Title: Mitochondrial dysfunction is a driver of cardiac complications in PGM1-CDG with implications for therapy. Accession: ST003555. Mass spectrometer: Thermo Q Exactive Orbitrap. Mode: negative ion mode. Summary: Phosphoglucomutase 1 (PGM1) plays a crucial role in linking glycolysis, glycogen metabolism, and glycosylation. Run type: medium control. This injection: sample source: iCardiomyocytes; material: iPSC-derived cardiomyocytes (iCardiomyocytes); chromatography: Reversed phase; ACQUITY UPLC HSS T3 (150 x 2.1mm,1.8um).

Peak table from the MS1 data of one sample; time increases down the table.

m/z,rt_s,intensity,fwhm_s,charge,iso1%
305.208,1629,2.0e6,17,-,-
366.301,1629,1.1e6,13,1,26
222.113,1629,5.3e5,14,-,-
278.176,1629,7.5e6,12,1,16
237.137,1629,2.5e6,13,1,14
252.197,1629,1.3e6,16,-,-
387.257,1629,4.2e5,26,-,-
399.286,1630,1.3e6,16,1,23
212.202,1630,7.2e5,9,-,-
339.264,1630,6.3e5,17,-,-
481.348,1630,5.7e5,19,-,-
326.295,1631,6.4e5,3,-,-
349.249,1631,1.3e7,18,1,22
334.238,1631,6.8e6,11,1,22
354.228,1631,5.2e6,17,-,-
385.226,1631,4.5e5,14,-,-
408.309,1632,2.6e6,11,-,-
293.223,1632,9.3e5,18,-,-
168.103,1632,6.7e5,24,-,-
386.254,1632,1.8e6,35,-,-
653.620,1632,1.6e6,6,1,39
447.134,1632,1.3e6,9,1,20
386.327,1632,8.4e5,11,-,-
485.432,1632,7.9e5,10,1,28
352.212,1632,5.0e5,112,-,-
436.310,1632,3.8e5,13,-,-
435.286,1633,2.9e6,10,1,24
355.231,1633,9.7e5,17,-,-
422.294,1633,6.9e5,10,-,-
409.312,1633,5.9e5,11,-,-
607.506,1633,5.2e5,10,-,-
251.152,1634,2.8e6,11,1,16
169.123,1634,1.0e6,18,-,-
326.316,1634,6.2e5,11,-,-
316.212,1635,1.2e6,15,-,-
325.158,1635,8.5e5,10,-,-
323.186,1635,1.4e6,12,1,23
329.244,1636,3.6e6,11,1,19
227.213,1636,9.8e5,10,-,-
283.202,1636,4.0e5,24,-,-
666.615,1637,1.4e6,10,1,42
426.322,1637,6.7e5,15,-,-
375.278,1637,3.2e6,16,1,24
364.259,1637,7.6e5,10,-,-
213.197,1637,6.8e5,10,-,-
566.454,1637,5.0e5,19,-,-
73.030,1638,2.7e6,44,-,-
190.124,1638,6.4e5,17,-,-
324.290,1638,3.7e5,14,-,-
238.181,1639,1.3e6,14,1,15
410.254,1639,7.3e5,60,-,-
252.160,1639,2.1e6,20,1,16
385.306,1639,1.0e6,25,-,-
234.150,1639,8.5e5,17,-,-
267.207,1639,6.1e5,13,-,-
595.506,1639,5.2e5,7,-,-
328.212,1640,5.0e6,14,1,17
609.522,1641,1.8e6,7,1,40
224.165,1641,6.0e6,14,1,15
318.183,1641,2.2e6,14,1,17
370.223,1641,1.0e6,22,-,-
248.202,1641,3.8e5,31,-,-
509.360,1642,2.5e6,14,1,31
339.301,1642,2.4e6,22,1,21
270.207,1643,5.7e6,19,1,17
330.228,1643,4.2e6,20,1,20
283.110,1643,2.1e6,9,1,17
396.323,1644,8.1e5,13,-,-
557.491,1644,4.0e5,7,-,-
299.233,1644,3.2e6,14,1,18
126.129,1644,2.9e6,10,1,12
570.486,1644,1.8e6,7,1,35
499.375,1644,7.8e5,9,-,-
226.181,1644,7.6e5,35,-,-
501.391,1644,6.1e5,8,-,-
315.264,1644,6.1e5,21,-,-
326.163,1644,4.9e5,12,-,-
513.391,1645,3.4e6,9,1,30
312.178,1645,3.4e6,11,1,14
329.207,1645,8.2e5,14,-,-
461.359,1645,5.3e5,6,-,-
389.301,1645,5.7e5,12,-,-
495.344,1646,5.5e5,16,-,-
494.396,1646,4.4e5,12,-,-
444.308,1647,4.9e5,18,-,-
394.332,1647,4.8e5,12,-,-
427.354,1648,4.6e5,20,-,-
328.249,1648,1.9e6,18,-,-
362.280,1648,1.5e6,12,1,25
511.376,1648,7.0e5,12,-,-
316.168,1648,3.9e5,14,-,-
294.218,1648,3.7e5,22,-,-
290.176,1649,1.4e6,10,1,25
507.344,1649,4.7e5,12,-,-
180.103,1649,3.9e5,14,-,-
420.323,1650,5.1e5,14,-,-
361.249,1650,4.7e5,13,-,-
314.233,1652,1.9e6,16,-,-
254.212,1652,1.8e6,13,-,-
329.252,1652,3.8e5,19,-,-
337.285,1653,2.6e6,14,1,21
206.155,1654,9.6e6,13,1,12
193.123,1654,2.9e6,14,1,11
309.254,1654,4.0e5,17,-,-
348.217,1654,1.3e6,12,1,22
315.236,1654,3.9e5,15,-,-
451.281,1654,3.7e5,106,-,-
413.338,1655,4.2e5,19,-,-
512.407,1655,3.6e5,25,-,-
381.275,1656,8.8e6,10,1,22
297.218,1656,3.3e6,22,1,17
292.191,1656,1.7e6,12,1,22
277.144,1656,1.4e6,31,1,18
313.249,1656,1.1e6,13,-,-
287.222,1656,1.1e6,15,1,20
323.270,1656,4.8e5,25,-,-
281.223,1656,6.4e6,13,1,18
343.259,1656,3.6e6,16,1,19
315.228,1656,8.8e5,14,-,-
341.243,1657,1.2e7,12,1,19
317.199,1657,9.7e5,10,-,-
508.376,1657,7.9e5,9,1,40
362.244,1657,5.9e5,10,-,-
392.244,1658,4.1e5,55,-,-
293.187,1658,6.0e5,17,-,-
277.180,1659,2.0e6,9,1,17
294.207,1659,1.7e6,14,1,18
438.342,1659,4.2e5,12,-,-
277.192,1659,3.7e5,26,-,-
327.228,1659,9.9e5,16,-,-
357.311,1659,5.9e5,12,-,-
321.254,1660,1.2e6,11,1,20
316.249,1661,1.7e6,14,1,21
242.212,1661,5.0e5,9,-,-
394.260,1662,2.7e6,14,1,25
271.191,1662,5.7e5,10,-,-
421.270,1662,5.6e5,16,-,-
437.338,1662,1.4e6,16,-,-
283.191,1662,8.1e5,11,-,-
345.239,1662,4.8e5,18,-,-
408.309,1663,1.0e6,14,1,26
609.522,1663,5.3e5,12,-,-
279.207,1664,1.1e6,19,-,-
256.192,1664,4.2e5,20,-,-
565.423,1664,2.0e6,5,1,32
564.439,1664,7.4e5,6,1,35
364.209,1665,2.0e6,11,1,20
614.482,1665,4.8e5,10,-,-
213.169,1665,4.2e5,13,-,-
279.244,1666,1.4e6,12,-,-
579.511,1666,6.6e5,9,1,38
338.233,1666,5.5e6,13,1,19
395.364,1666,5.4e5,19,-,-
192.139,1667,7.0e6,14,1,13
73.030,1667,2.6e6,187,-,-
337.249,1667,2.1e6,16,1,22
282.199,1667,5.0e5,12,-,-
282.216,1667,4.2e5,10,-,-
243.196,1667,4.0e5,10,-,-
409.343,1668,1.0e7,13,1,24
272.223,1668,4.2e6,13,1,16
358.259,1668,2.7e6,14,1,19
172.134,1668,2.3e6,12,-,-
256.228,1668,1.3e6,17,1,16
250.145,1668,9.5e5,18,-,-
253.200,1668,6.8e5,14,-,-
248.080,1668,6.6e5,6,-,-
239.165,1668,5.6e5,10,-,-
268.155,1668,4.9e5,17,-,-
401.338,1669,3.8e5,35,-,-
332.186,1670,1.2e6,20,1,22
373.270,1670,6.5e5,33,-,-
497.167,1670,6.2e5,14,-,-
408.239,1670,4.3e5,28,-,-
295.238,1670,1.1e6,21,-,-
455.385,1670,3.6e5,41,-,-
313.213,1671,1.1e6,16,-,-
307.202,1671,6.2e5,12,-,-
371.327,1671,6.1e5,17,-,-
238.258,1671,6.9e5,23,-,-
426.322,1672,5.8e5,13,-,-
288.218,1673,7.6e5,13,-,-
294.218,1673,5.7e5,14,-,-
397.270,1673,8.6e5,71,-,-
335.270,1676,9.1e5,43,-,-
427.318,1676,7.9e5,32,1,28
498.355,1677,1.1e6,10,1,28
294.243,1677,7.2e5,12,-,-
336.217,1677,5.5e5,126,-,-
366.264,1677,5.3e5,12,-,-
98.061,1677,4.4e5,40,-,-
395.291,1678,3.0e6,21,1,26
437.302,1678,1.2e6,23,1,28
484.412,1678,8.5e5,10,1,28
445.200,1678,7.6e5,10,-,-
439.281,1678,4.4e5,43,-,-
99.006,1679,4.0e5,280,-,-
308.222,1680,2.4e6,14,1,20
379.259,1680,6.4e5,42,-,-
401.280,1680,4.2e5,20,-,-
